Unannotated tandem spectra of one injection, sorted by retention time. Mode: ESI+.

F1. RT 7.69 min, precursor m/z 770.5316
>20%: 108.081 / 109.080 / 495.244 / 607.410 / 685.434 / 687.416 / 727.381
<20%: 44.917 / 113.107 / 495.278 / 552.338 / 648.273 / 680.591 / 768.525

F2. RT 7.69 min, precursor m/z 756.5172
>20%: 94.064 / 216.114 / 234.160 / 379.244 / 607.405 / 648.450 / 670.205 / 685.435 / 685.517 / 686.439 / 687.439 / 712.924 / 721.402
<20%: 609.359

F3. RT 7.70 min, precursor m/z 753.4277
>20%: 94.064 / 685.434 / 686.440 / 691.926
<20%: 424.765 / 437.260 / 479.236 / 525.985 / 538.848 / 634.267 / 647.430 / 691.406 / 708.939 / 750.963

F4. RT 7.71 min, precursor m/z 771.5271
>20%: 54.008 / 108.081 / 109.078 / 114.098 / 183.006 / 202.094 / 219.168 / 344.372 / 495.263 / 496.255 / 607.381 / 663.459 / 685.433 / 727.358

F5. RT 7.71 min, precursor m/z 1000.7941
>20%: 337.104 / 338.340 / 339.293 / 439.205 / 495.262 / 496.266 / 497.264 / 551.323 / 552.331 / 607.388 / 608.398 / 663.455 / 664.456
<20%: 685.417

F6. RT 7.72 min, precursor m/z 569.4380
>20%: 157.101 / 158.106 / 163.111 / 219.172 / 223.112 / 236.118 / 251.143 / 363.265 / 364.272 / 567.373 / 569.439
<20%: 211.128 / 307.204 / 308.206

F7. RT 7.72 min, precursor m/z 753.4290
>20%: 94.063 / 685.426 / 686.435
<20%: 115.079 / 401.239 / 495.269 / 599.485 / 649.413 / 664.451 / 690.795 / 692.419 / 700.427 / 704.473 / 719.368

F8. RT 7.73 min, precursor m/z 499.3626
>20%: 499.361
<20%: 133.109 / 207.953 / 211.108 / 230.931 / 321.275 / 334.185 / 429.260 / 431.854 / 442.215 / 450.396 / 451.423 / 497.281 / 497.366

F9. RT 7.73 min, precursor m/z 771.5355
>20%: 108.081 / 437.264 / 439.205 / 685.423 / 686.432
<20%: 108.103 / 109.078 / 110.081 / 231.115 / 418.199 / 438.291 / 551.334 / 607.389 / 730.375

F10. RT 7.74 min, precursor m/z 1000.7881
>20%: 339.283 / 340.223 / 341.265 / 495.266 / 496.270 / 551.326 / 552.325 / 607.378 / 608.388 / 663.457 / 664.458 / 685.423 / 685.438
<20%: 342.243

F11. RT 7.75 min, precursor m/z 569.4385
>20%: 128.053 / 142.077 / 150.143 / 156.098 / 157.103 / 194.078 / 224.897 / 363.267 / 364.267 / 424.383 / 449.361 / 530.307 / 567.448 / 569.432

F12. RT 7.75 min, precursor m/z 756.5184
>20%: 94.064 / 410.340 / 495.264 / 685.433 / 686.435 / 687.442 / 692.425 / 753.480
<20%: 95.065 / 199.137 / 205.142 / 535.374 / 586.905 / 691.423

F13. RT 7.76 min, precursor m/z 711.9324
>20%: 254.911 / 509.137 / 552.312 / 553.190 / 589.962 / 647.423 / 648.282 / 648.423 / 664.325 / 664.867 / 687.486 / 691.384 / 699.458 / 708.941

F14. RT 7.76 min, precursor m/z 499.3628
>20%: 98.065 / 160.946 / 203.179 / 211.076 / 301.291 / 358.361 / 386.158 / 386.706 / 389.191 / 421.383 / 471.378 / 483.305 / 497.375 / 499.357

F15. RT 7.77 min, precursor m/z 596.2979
>20%: 596.292
<20%: 92.021 / 111.042 / 166.156 / 237.988 / 290.866 / 307.084 / 312.183 / 313.204 / 441.184 / 497.288 / 521.257 / 545.506 / 592.851

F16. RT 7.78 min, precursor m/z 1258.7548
>20%: 596.292 / 597.301 / 597.507
<20%: 151.144 / 226.953 / 362.934 / 496.258 / 497.257 / 537.313 / 598.294 / 599.283 / 599.509 / 685.417 / 1195.677

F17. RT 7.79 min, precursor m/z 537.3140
>20%: 537.308
<20%: 143.047 / 179.173 / 264.180 / 282.279 / 291.114 / 329.093 / 377.273 / 380.776 / 398.048 / 462.835 / 468.823 / 489.324 / 498.303

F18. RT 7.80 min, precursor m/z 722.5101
>20%: 495.264 / 551.329 / 685.435 / 686.437
<20%: 327.078 / 383.136 / 384.141 / 439.202 / 440.200 / 496.267 / 552.325 / 607.384 / 608.396 / 663.448

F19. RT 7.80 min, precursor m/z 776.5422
>20%: 114.090 / 116.109 / 383.136 / 439.196 / 495.266 / 496.257 / 551.322 / 552.335 / 607.386 / 608.386 / 663.448
<20%: 108.078 / 109.074 / 553.327

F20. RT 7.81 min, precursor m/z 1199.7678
>20%: 536.489 / 537.307 / 538.313 / 539.443 / 541.439 / 541.808 / 685.433
<20%: 226.949 / 329.088 / 437.359 / 535.253 / 537.404 / 538.446 / 1028.899

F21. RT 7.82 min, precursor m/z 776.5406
>20%: 114.091 / 439.200 / 440.205 / 495.262 / 496.263 / 551.322 / 552.330 / 607.386 / 608.376 / 609.396 / 663.457 / 664.462
<20%: 383.138 / 384.137

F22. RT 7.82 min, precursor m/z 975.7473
>20%: 316.264 / 975.735
<20%: 147.120 / 173.884 / 243.945 / 267.152 / 310.215 / 317.133 / 317.268 / 525.328 / 607.396 / 685.435 / 685.970 / 686.438

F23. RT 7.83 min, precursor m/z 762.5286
>20%: 100.077 / 102.092 / 307.114 / 308.970 / 383.154 / 439.202 / 495.258 / 496.270 / 497.275 / 551.324 / 607.387 / 608.401 / 663.451 / 685.434

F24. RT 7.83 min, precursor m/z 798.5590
>20%: 136.112 / 137.109 / 685.439
<20%: 134.094 / 135.105 / 138.105 / 140.102 / 198.144 / 280.196 / 398.112 / 410.126 / 552.315 / 663.464 / 667.096

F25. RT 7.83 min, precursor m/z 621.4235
>20%: 111.038 / 271.116 / 271.162 / 311.294 / 345.233 / 361.257 / 483.082 / 483.428 / 487.295 / 535.315 / 557.402 / 601.396 / 618.409 / 619.421

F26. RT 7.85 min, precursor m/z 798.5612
>20%: 134.095 / 136.112 / 137.109
<20%: 52.063 / 107.075 / 133.072 / 138.108 / 467.820 / 495.262 / 551.335 / 607.382 / 685.426 / 686.449 / 796.568

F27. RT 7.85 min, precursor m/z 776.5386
>20%: 109.075 / 118.089 / 383.129 / 384.118 / 439.198 / 441.214 / 495.262 / 497.271 / 551.324 / 553.335 / 562.937 / 607.383 / 663.434 / 772.556

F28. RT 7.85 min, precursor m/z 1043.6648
>20%: 647.418 / 663.456 / 691.407 / 691.915 / 692.408 / 692.907 / 693.393 / 1003.646
<20%: 380.317 / 648.421 / 664.324 / 685.454 / 693.924 / 699.936

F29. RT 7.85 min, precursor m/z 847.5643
>20%: 184.118 / 185.112 / 186.105 / 186.126 / 187.127 / 188.108 / 189.138 / 495.269 / 685.430 / 808.004
<20%: 117.096 / 188.141 / 383.149 / 475.167

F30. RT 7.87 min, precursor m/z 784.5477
>20%: 122.098
<20%: 107.074 / 123.096 / 124.088 / 327.088 / 439.199 / 495.263 / 496.269 / 551.333 / 552.323 / 607.384 / 608.383 / 663.453 / 664.459

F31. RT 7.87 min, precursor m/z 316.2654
>20%: 148.119 / 160.113 / 188.130 / 204.134 / 206.087 / 207.036 / 214.124 / 216.044 / 230.152 / 245.180 / 286.210 / 287.227 / 300.234 / 301.232

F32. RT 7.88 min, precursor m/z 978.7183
>20%: 316.263 / 317.269
<20%: 300.223 / 313.166 / 313.215 / 314.164 / 315.381 / 318.271 / 319.162 / 319.227 / 321.203 / 685.439 / 975.735 / 976.756

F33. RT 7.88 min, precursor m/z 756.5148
>20%: 90.107 / 94.065 / 299.184 / 439.212 / 495.269 / 497.270 / 522.126 / 614.071 / 685.428 / 686.437 / 687.443 / 691.902 / 711.374 / 753.455

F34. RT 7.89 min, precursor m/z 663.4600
>20%: 383.142 / 439.203 / 495.266 / 496.270 / 551.329
<20%: 251.047 / 327.079 / 328.082 / 384.143 / 440.207 / 497.270 / 552.331 / 607.391 / 608.393

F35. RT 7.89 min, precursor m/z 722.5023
>20%: 685.435
<20%: 383.140 / 439.202 / 495.266 / 496.271 / 551.327 / 552.334 / 607.391 / 608.391 / 686.438

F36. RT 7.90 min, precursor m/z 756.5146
>20%: 94.065 / 495.274 / 647.412 / 685.436 / 686.429 / 687.459
<20%: 49.991 / 191.153 / 215.051 / 551.323 / 664.468 / 687.420 / 693.419 / 752.486

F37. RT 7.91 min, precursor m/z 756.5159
>20%: 94.066 / 648.400 / 685.437 / 686.435
<20%: 93.060 / 95.064 / 415.720 / 423.187 / 552.331 / 647.143 / 685.512 / 691.914 / 726.395 / 753.488

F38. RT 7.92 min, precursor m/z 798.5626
>20%: 136.113 / 137.108 / 495.268
<20%: 68.058 / 78.933 / 91.958 / 133.073 / 134.097 / 138.110 / 140.056 / 551.325 / 654.419 / 668.146 / 685.435

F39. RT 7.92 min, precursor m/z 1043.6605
>20%: 647.418 / 691.415 / 691.914 / 692.407 / 692.914 / 693.414
<20%: 383.274 / 385.297 / 592.364 / 608.253 / 648.418 / 690.405 / 693.906 / 720.371

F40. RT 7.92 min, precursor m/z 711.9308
>20%: 173.106 / 385.176 / 440.212 / 552.184 / 553.324 / 572.464 / 592.217 / 607.403 / 647.419 / 648.296 / 648.425 / 649.292 / 664.328 / 704.357

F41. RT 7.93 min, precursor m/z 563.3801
>20%: 111.118 / 131.089 / 147.115 / 150.124 / 160.104 / 162.052 / 257.185 / 272.034 / 309.195 / 397.124 / 405.300 / 561.327 / 561.340 / 563.379

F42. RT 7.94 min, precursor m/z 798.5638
>20%: 136.112 / 137.108
<20%: 98.098 / 106.066 / 107.073 / 136.086 / 138.095 / 139.059 / 376.999 / 495.257 / 607.380 / 795.017 / 795.547 / 796.558

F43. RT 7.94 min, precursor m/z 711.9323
>20%: 233.179 / 297.898 / 321.008 / 475.297 / 480.248 / 535.286 / 554.188 / 647.420 / 648.419 / 650.269 / 687.459 / 692.923 / 699.933 / 707.329

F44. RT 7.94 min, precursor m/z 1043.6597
>20%: 647.418 / 648.426 / 691.411 / 691.916 / 692.413 / 692.905 / 693.419
<20%: 663.309 / 687.488 / 693.920 / 720.385 / 721.372 / 722.361 / 752.369

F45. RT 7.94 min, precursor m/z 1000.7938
>20%: 256.269 / 338.271 / 338.341 / 339.345 / 341.222 / 495.267 / 496.264 / 551.334 / 552.336 / 607.393 / 608.389 / 663.452 / 664.450 / 685.449

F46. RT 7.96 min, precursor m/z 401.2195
>20%: 115.054 / 191.146 / 222.015 / 230.051 / 246.092 / 264.033 / 278.084 / 291.078 / 297.119 / 313.038 / 325.149 / 345.651 / 352.676 / 353.179

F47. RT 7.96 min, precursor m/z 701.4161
>20%: 147.079 / 164.106 / 175.139 / 225.062 / 386.276 / 439.199 / 525.853 / 541.355 / 589.284 / 590.312 / 644.357 / 685.424 / 699.473 / 701.408

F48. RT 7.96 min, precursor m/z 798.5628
>20%: 133.076 / 134.091 / 136.112 / 137.109 / 685.434
<20%: 118.063 / 139.048 / 156.071 / 213.102 / 328.100 / 465.301 / 495.267 / 496.275 / 794.473

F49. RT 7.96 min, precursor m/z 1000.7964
>20%: 335.222 / 338.341 / 340.334 / 341.261 / 439.202 / 495.264 / 496.270 / 551.330 / 552.332 / 607.388 / 608.393 / 663.451 / 664.453 / 685.435

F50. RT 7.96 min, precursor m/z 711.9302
>20%: 182.847 / 305.228 / 439.195 / 440.203 / 495.265 / 527.296 / 552.203 / 647.418 / 649.447 / 687.470 / 690.492 / 703.333 / 704.379 / 709.448

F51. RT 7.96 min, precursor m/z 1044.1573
>20%: 647.421 / 691.413 / 691.913 / 692.410 / 692.907 / 693.417
<20%: 383.278 / 495.270 / 607.402 / 662.434 / 686.435 / 694.402 / 720.375 / 721.380

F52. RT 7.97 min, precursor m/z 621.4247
>20%: 199.101 / 210.181 / 246.807 / 289.094 / 289.155 / 307.210 / 429.335 / 443.940 / 481.221 / 520.295 / 603.424 / 611.115 / 619.382 / 619.438

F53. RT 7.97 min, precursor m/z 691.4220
>20%: 687.444 / 688.442 / 689.447 / 691.413
<20%: 117.094 / 246.138 / 283.270 / 467.816 / 605.428 / 609.590 / 655.413 / 686.428 / 689.075 / 689.588

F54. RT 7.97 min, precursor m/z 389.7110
>20%: 149.023
<20%: 73.104 / 76.088 / 111.040 / 121.030 / 122.097 / 122.163 / 150.032 / 161.194 / 162.095 / 166.069 / 197.101 / 223.060 / 236.098

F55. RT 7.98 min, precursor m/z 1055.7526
>20%: 393.298 / 685.435 / 686.440
<20%: 149.024 / 394.300 / 687.440 / 688.442

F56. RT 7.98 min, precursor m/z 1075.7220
>20%: 413.265 / 685.435 / 686.437
<20%: 301.142 / 302.146 / 414.266 / 687.443

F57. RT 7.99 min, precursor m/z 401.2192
>20%: 193.020 / 225.026 / 245.028 / 262.047 / 271.112 / 275.073 / 288.881 / 315.028 / 317.264 / 344.683 / 349.998 / 353.181 / 353.672 / 381.192

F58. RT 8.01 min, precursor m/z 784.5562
>20%: 122.097
<20%: 123.094 / 124.086 / 383.135 / 384.139 / 393.298 / 394.304 / 413.264 / 439.201 / 495.263 / 551.325 / 552.328 / 607.389 / 663.458

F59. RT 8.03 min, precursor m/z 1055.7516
>20%: 393.296 / 394.299 / 685.433 / 686.434
<20%: 107.964 / 149.022 / 150.026 / 391.267 / 391.301 / 395.171 / 395.313 / 397.304 / 671.221 / 686.857

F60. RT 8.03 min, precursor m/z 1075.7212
>20%: 413.267 / 685.433 / 686.438 / 687.439
<20%: 136.174 / 411.314 / 412.315 / 412.345 / 414.270 / 415.250 / 416.312 / 419.270 / 551.327 / 607.385

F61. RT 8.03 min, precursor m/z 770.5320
>20%: 108.081 / 109.075 / 685.435 / 686.456
<20%: 215.135 / 219.175 / 279.135 / 327.708 / 439.201 / 440.224 / 495.265 / 552.341 / 607.390 / 711.345

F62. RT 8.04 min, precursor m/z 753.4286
>20%: 94.067 / 685.433 / 686.437
<20%: 88.114 / 313.247 / 369.111 / 462.181 / 495.272 / 551.312 / 647.435 / 673.936 / 685.617 / 750.146 / 751.500

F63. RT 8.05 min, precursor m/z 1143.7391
>20%: 481.283 / 685.434 / 686.438
<20%: 482.286 / 483.284 / 687.441

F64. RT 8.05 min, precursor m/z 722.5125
>20%: 685.435 / 686.436
<20%: 327.080 / 383.139 / 439.206 / 440.205 / 495.265 / 496.263 / 551.327 / 552.334 / 607.391 / 608.391

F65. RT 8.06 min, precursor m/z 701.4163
>20%: 111.049 / 118.071 / 211.074 / 226.192 / 240.152 / 241.171 / 244.132 / 244.164 / 246.201 / 247.137 / 317.286 / 369.915 / 699.451 / 699.559

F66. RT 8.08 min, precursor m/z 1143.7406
>20%: 481.283 / 685.435 / 686.438
<20%: 482.285 / 483.285 / 687.441 / 688.450

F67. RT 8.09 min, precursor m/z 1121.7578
>20%: 439.200 / 495.265 / 496.270 / 551.327 / 552.330 / 607.389 / 608.392 / 609.395 / 663.451 / 664.458
<20%: 440.201 / 497.273 / 553.336 / 665.460

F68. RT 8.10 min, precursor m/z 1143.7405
>20%: 481.285 / 685.434 / 686.436
<20%: 482.289 / 483.288 / 607.393 / 687.439 / 688.441

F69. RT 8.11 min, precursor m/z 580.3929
>20%: 122.097 / 124.089 / 259.051 / 275.043 / 315.110 / 353.093 / 409.155 / 410.162 / 465.213 / 466.220
<20%: 353.131 / 354.099 / 521.284 / 578.556

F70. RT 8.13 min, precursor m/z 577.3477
>20%: 122.098 / 124.118 / 208.158 / 259.049 / 307.120 / 353.087 / 354.098 / 354.297 / 409.149 / 465.222 / 526.342 / 533.383 / 574.425 / 575.345

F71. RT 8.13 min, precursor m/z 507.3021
>20%: 505.333 / 507.301
<20%: 123.082 / 129.040 / 135.126 / 137.137 / 155.021 / 195.217 / 205.202 / 225.157 / 236.135 / 259.130 / 395.258 / 445.266

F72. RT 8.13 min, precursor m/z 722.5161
>20%: 685.435 / 686.437
<20%: 383.141 / 439.204 / 440.209 / 495.267 / 496.268 / 497.267 / 551.323 / 552.328 / 607.393 / 608.398 / 663.464 / 720.496

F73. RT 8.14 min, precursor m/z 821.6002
>20%: 158.098 / 161.109 / 164.145 / 335.380 / 429.239 / 512.255 / 685.438 / 818.534 / 821.599
<20%: 163.148 / 483.450 / 687.440 / 802.352 / 817.536

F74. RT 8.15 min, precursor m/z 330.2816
>20%: 314.248 / 315.252 / 330.279
<20%: 204.143 / 230.156 / 245.178 / 246.182 / 254.953 / 258.187 / 269.072 / 298.205 / 300.229 / 301.236 / 316.256

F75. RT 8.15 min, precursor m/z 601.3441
>20%: 601.341
<20%: 93.007 / 214.123 / 220.268 / 309.114 / 335.029 / 354.780 / 377.807 / 445.354 / 584.344 / 598.633 / 599.319 / 599.529 / 599.617

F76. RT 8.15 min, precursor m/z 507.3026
>20%: 113.099 / 143.011 / 171.098 / 184.893 / 219.215 / 227.190 / 280.283 / 288.161 / 422.246 / 437.260 / 465.316 / 504.827 / 505.331 / 507.298

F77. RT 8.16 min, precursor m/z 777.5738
>20%: 495.259 / 777.571
<20%: 133.088 / 242.204 / 270.749 / 308.111 / 402.249 / 405.910 / 439.210 / 441.302 / 551.330 / 552.320 / 607.383 / 775.483

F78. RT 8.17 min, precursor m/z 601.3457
>20%: 601.339
<20%: 235.050 / 236.052 / 262.137 / 282.329 / 309.122 / 329.091 / 390.091 / 421.813 / 496.428 / 518.371 / 528.887 / 598.527 / 599.321

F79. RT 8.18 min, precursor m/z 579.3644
>20%: 122.093 / 315.112 / 337.097 / 338.091 / 393.156 / 394.161 / 449.221 / 450.231 / 505.283 / 506.282 / 577.362
<20%: 273.932 / 475.409 / 576.413

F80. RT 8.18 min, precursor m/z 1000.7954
>20%: 439.202 / 495.265 / 496.268 / 551.328 / 552.330 / 607.389 / 608.391 / 663.451 / 664.455
<20%: 440.205 / 497.269 / 553.339 / 609.393 / 665.460

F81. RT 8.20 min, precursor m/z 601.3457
>20%: 599.326 / 601.341
<20%: 53.083 / 98.987 / 141.016 / 155.050 / 156.093 / 198.119 / 211.108 / 239.178 / 243.159 / 268.302 / 488.297 / 599.508

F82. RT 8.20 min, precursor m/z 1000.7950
>20%: 439.202 / 495.264 / 496.269 / 551.325 / 552.333 / 607.392 / 608.392 / 663.450 / 664.455
<20%: 440.208 / 497.269 / 553.328 / 609.402 / 665.458

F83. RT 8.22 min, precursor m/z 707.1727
>20%: 707.166
<20%: 82.107 / 167.058 / 209.027 / 267.006 / 268.984 / 283.048 / 286.007 / 355.070 / 356.073 / 357.064 / 358.069 / 361.048 / 705.463

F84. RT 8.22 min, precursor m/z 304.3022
>20%: 90.007 / 91.055 / 92.058 / 109.101 / 161.106 / 184.060 / 193.131 / 204.167 / 212.235 / 213.248 / 258.125 / 287.169 / 289.176 / 302.225

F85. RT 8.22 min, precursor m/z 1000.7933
>20%: 383.145 / 495.261 / 496.265 / 551.328 / 552.329 / 607.394 / 608.392 / 663.445 / 664.451
<20%: 299.053 / 439.205 / 607.283 / 609.398 / 888.592

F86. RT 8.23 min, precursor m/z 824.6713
>20%: 319.150 / 375.203 / 376.216 / 431.266 / 432.272 / 487.339
<20%: 320.139 / 433.275 / 487.389 / 488.334 / 488.394 / 489.336 / 821.584 / 822.610

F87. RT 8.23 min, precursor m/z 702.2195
>20%: 149.048 / 207.033 / 209.013 / 223.063 / 225.042 / 267.003 / 281.051 / 285.011 / 299.064 / 341.015 / 355.068 / 356.069 / 357.071 / 429.090

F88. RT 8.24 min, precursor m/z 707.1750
>20%: 707.168
<20%: 207.031 / 223.062 / 225.045 / 268.989 / 281.058 / 282.059 / 285.008 / 301.052 / 356.073 / 357.075 / 358.073 / 361.026 / 705.492

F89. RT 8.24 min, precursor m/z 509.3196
>20%: 131.089 / 147.116 / 151.147 / 213.082 / 229.114 / 345.152 / 355.347 / 397.803 / 401.037 / 487.828 / 506.447 / 507.357 / 507.369 / 509.313

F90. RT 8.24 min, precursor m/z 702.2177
>20%: 207.032 / 209.022 / 223.064 / 225.047 / 267.003 / 281.054 / 282.049 / 285.006 / 299.063 / 341.015 / 355.072 / 356.072 / 359.034 / 361.025

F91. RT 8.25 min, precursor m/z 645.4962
>20%: 645.490
<20%: 133.077 / 136.113 / 189.024 / 221.117 / 244.154 / 246.151 / 379.174 / 394.361 / 482.825 / 602.325 / 642.414 / 643.430 / 643.914

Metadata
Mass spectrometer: maXis
Sample: run type: standard; extract: methanol; dose: 10 µM
Data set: NIH Pharmacologically Active Library
